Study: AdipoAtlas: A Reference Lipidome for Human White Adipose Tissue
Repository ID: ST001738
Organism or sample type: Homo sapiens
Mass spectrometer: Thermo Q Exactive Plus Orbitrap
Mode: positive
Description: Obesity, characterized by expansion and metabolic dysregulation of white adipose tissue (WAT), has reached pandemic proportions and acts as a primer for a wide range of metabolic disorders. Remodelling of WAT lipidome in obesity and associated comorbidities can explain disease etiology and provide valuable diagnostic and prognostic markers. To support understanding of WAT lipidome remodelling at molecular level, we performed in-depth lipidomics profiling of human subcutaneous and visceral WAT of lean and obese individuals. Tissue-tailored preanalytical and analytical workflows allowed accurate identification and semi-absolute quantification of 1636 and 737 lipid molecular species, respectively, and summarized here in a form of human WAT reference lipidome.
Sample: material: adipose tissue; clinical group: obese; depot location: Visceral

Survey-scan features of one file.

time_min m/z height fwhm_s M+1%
21.58 618.618 7.1e5 9 -
21.60 177.055 3.1e6 7 -
21.60 223.096 1.7e6 19 -
21.64 141.000 5.2e6 5 -
21.64 214.095 1.4e6 18 -
21.64 895.736 1.2e6 33 66
21.64 890.780 5.7e5 38 -
21.67 214.084 1.8e6 10 -
21.68 177.055 3.2e6 7 -
21.72 634.649 5.6e6 10 48
21.72 656.631 3.0e6 9 -
21.72 736.644 7.6e5 16 47
21.72 673.574 7.3e5 9 42
21.72 741.600 7.1e5 16 54
21.72 921.751 5.5e5 27 59
21.72 605.548 5.2e5 10 41
21.72 608.634 4.9e5 9 -
21.73 170.066 6.2e5 271 -
21.75 672.605 4.9e5 9 44
21.76 657.635 1.4e6 10 -
21.77 214.085 1.5e6 4 -
21.79 121.123 1.1e6 133 -
21.79 647.558 7.7e5 10 39
21.83 146.980 3.0e6 6 -
21.84 710.629 5.4e5 25 -
21.84 715.584 5.1e5 12 -
21.85 160.023 8.9e5 23 -
21.94 214.095 1.6e6 10 15
21.96 214.084 1.9e6 11 -
21.96 141.000 5.3e6 5 -
21.96 214.085 1.9e6 3 -
21.99 805.706 2.9e6 8 54
21.99 121.123 1.5e6 16 -
21.99 829.715 7.9e5 31 -
21.99 762.660 4.9e5 18 -
22.02 650.644 3.6e6 9 48
22.02 177.055 3.3e6 19 -
22.02 214.095 1.6e6 8 -
22.02 688.600 8.4e5 8 -
22.02 403.357 6.9e5 10 42
